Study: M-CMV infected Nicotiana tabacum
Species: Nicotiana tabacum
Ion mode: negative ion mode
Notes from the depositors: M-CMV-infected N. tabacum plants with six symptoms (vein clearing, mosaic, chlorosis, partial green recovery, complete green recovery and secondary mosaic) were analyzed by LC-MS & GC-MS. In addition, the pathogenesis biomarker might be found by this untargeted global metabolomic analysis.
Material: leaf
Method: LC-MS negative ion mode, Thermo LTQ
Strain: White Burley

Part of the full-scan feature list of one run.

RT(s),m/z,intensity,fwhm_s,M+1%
160,259.1,1.2e3,3,-
160,243.1,4.2e3,3,-
160,365.1,2.0e3,3,-
161,481.2,2.0e3,8,36
161,467.3,2.0e3,2,-
161,338.0,1.1e3,3,-
161,341.0,9.9e2,3,-
161,359.2,7.4e2,3,-
161,275.1,5.0e3,2,22
161,389.2,3.9e3,3,-
161,431.2,2.5e3,3,-
161,417.2,1.4e3,4,-
161,385.2,6.0e2,3,-
161,337.2,5.9e2,2,-
161,407.2,5.8e2,3,-
162,191.1,2.1e3,5,-
162,517.2,1.4e3,3,50
162,465.2,9.5e2,3,40
162,357.1,9.0e2,6,-
162,488.3,7.9e2,2,-
162,266.8,5.8e2,3,-
163,96.2,3.1e3,4,-
163,235.1,2.1e3,3,-
163,271.1,1.5e3,2,-
163,324.2,8.9e2,2,-
163,458.4,6.2e2,3,-
163,652.3,5.8e2,5,-
163,305.1,1.9e3,2,-
163,345.1,1.7e3,2,-
163,415.2,1.6e3,3,41
163,297.1,1.5e3,3,-
163,228.1,8.5e2,7,-
163,363.1,5.8e2,7,-
163,325.1,5.8e2,3,-
163,316.3,5.3e2,7,-
164,450.2,4.6e3,2,33
164,755.3,8.5e2,1,32
164,660.9,5.3e2,6,-
165,236.8,4.3e3,4,-
165,194.1,3.0e3,2,-
165,318.6,2.0e3,9,-
165,367.2,1.2e3,3,-
165,250.3,1.2e3,3,-
165,341.2,5.9e2,11,-
165,259.1,2.0e3,3,-
165,160.2,1.3e3,13,-
165,427.1,7.8e2,3,-
165,306.1,7.7e2,4,-
165,350.3,6.3e2,2,-
166,535.2,6.6e2,3,-
166,291.2,2.1e3,2,28
166,435.4,1.7e3,2,-
166,224.2,1.3e3,3,-
166,347.1,1.0e3,3,-
166,419.3,9.4e2,3,-
166,436.4,8.8e2,2,37
166,521.2,8.2e2,6,40
166,428.4,6.3e2,4,-
167,683.1,5.6e3,2,29
167,449.2,3.3e3,4,-
167,500.9,2.7e3,3,-
167,431.2,2.5e3,3,-
167,250.7,1.7e3,9,-
167,314.5,8.1e2,10,-
167,494.4,1.3e3,2,-
167,387.2,1.2e3,3,-
167,517.2,9.5e2,7,-
167,258.3,8.3e2,3,-
167,510.3,6.8e2,3,53
167,562.5,5.3e2,9,-
168,395.1,1.9e3,3,24
168,388.5,7.8e2,4,-
168,240.1,6.7e2,11,-
168,174.2,6.6e2,9,-
168,372.2,5.8e2,5,-
168,563.4,9.1e2,7,-
168,564.3,6.0e2,3,-
169,293.1,1.8e3,2,-
169,370.1,8.1e2,2,-
169,228.1,7.4e2,4,-
169,516.1,5.4e2,4,-
169,697.1,4.3e3,2,36
169,329.0,1.9e3,3,22
169,515.1,9.8e2,3,-
169,719.2,5.9e2,4,-
170,203.1,2.4e3,4,22
170,766.9,6.5e2,4,58
170,453.3,1.7e3,5,-
170,425.2,1.2e3,3,32
170,507.3,1.1e3,3,-
170,537.1,8.2e2,4,-
170,538.2,5.7e2,6,-
170,561.3,5.4e2,9,-
170,355.1,5.3e2,7,-
171,194.1,1.8e3,2,-
171,401.1,1.1e3,3,43
171,314.9,7.8e2,6,-
171,394.3,6.2e2,3,-
171,337.2,5.4e2,5,-
171,200.1,2.0e3,3,-
